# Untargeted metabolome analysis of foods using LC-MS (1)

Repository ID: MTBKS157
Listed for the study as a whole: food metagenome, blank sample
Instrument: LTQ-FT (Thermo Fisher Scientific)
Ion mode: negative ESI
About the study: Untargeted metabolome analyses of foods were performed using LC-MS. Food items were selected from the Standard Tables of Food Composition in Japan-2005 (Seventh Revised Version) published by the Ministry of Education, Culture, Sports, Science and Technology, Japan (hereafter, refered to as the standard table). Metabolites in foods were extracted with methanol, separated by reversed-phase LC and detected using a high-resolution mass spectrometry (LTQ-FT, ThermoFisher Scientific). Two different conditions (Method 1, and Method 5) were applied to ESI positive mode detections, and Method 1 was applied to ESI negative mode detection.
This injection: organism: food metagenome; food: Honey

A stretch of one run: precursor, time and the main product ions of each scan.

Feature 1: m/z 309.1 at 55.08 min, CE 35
MAJOR at m/z 263.2.
MODERATE at m/z 248.9, 291.1.
MINOR at m/z 265.1.

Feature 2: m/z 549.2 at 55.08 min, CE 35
MAJOR at m/z 503.3.
MODERATE at m/z 531.1, 263.1, 505.2, 459.2, 513.5, 369.4, 285.1, 451.5.
MINOR at m/z 485.5, 442.3, 519.2, 477.3, 476.2, 504.4, 387.2, 257.0, 357.2, 532.0, 501.2, 390.6, 481.3.

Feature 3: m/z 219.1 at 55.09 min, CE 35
MAJOR at m/z 201.2, 204.1.
MODERATE at m/z 186.2.
MINOR at m/z 219.2, 164.1, 189.1.

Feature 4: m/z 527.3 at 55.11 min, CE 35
MAJOR at m/z 263.2, 481.4, 329.3.
MODERATE at m/z 509.5, 411.6, 510.4, 483.3, 497.5, 287.1, 437.1, 469.3, 467.1, 273.2, 283.0, 482.6, 371.2, 331.3, 240.9.
MINOR at m/z 429.6, 408.3, 349.2, 345.3.

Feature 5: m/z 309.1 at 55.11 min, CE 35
MAJOR at m/z 263.2.
MODERATE at m/z 291.2.
MINOR at m/z 249.1, 265.2.

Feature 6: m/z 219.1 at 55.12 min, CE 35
MAJOR at m/z 201.2, 204.2.
MODERATE at m/z 186.2.
MINOR at m/z 164.1, 219.2, 138.0.

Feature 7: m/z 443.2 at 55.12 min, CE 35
MAJOR at m/z 263.2, 264.2, 179.1.
MODERATE at m/z 426.2, 340.1, 180.1, 425.2, 383.8, 427.2, 296.0, 399.3, 397.2.
MINOR at m/z 400.7, 162.1, 299.1, 398.5, 265.4, 239.4, 160.9, 421.7, 334.2, 334.9.

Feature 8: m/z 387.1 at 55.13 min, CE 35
MAJOR at m/z 341.2, 369.1.
MODERATE at m/z 343.3, 290.9, 325.4, 351.0.
MINOR at m/z 327.2, 360.2, 356.2, 367.2, 345.2, 199.1, 181.1, 294.9.

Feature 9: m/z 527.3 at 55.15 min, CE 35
MAJOR at m/z 263.2, 481.1.
MODERATE at m/z 329.4, 486.8, 509.3, 497.3, 483.4, 510.0, 327.3.
MINOR at m/z 500.1, 219.1, 437.3, 175.1, 401.3, 429.5, 439.4, 512.5, 267.1, 374.9, 467.1.

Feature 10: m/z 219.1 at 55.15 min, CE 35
MAJOR at m/z 201.2, 204.1.
MODERATE at m/z 186.1.
MINOR at m/z 164.1, 219.2.

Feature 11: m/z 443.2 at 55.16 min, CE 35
MAJOR at m/z 264.2, 263.1, 179.1.
MODERATE at m/z 340.3, 426.2, 180.1, 396.8.
MINOR at m/z 406.0, 381.3, 353.6, 425.3, 427.3, 399.4, 347.2, 161.0, 398.4, 314.9, 401.2, 162.2, 400.2.

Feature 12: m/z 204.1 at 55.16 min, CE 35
MAJOR at m/z 188.1, 189.1.
MODERATE at m/z 186.2.
MINOR at m/z 160.1.
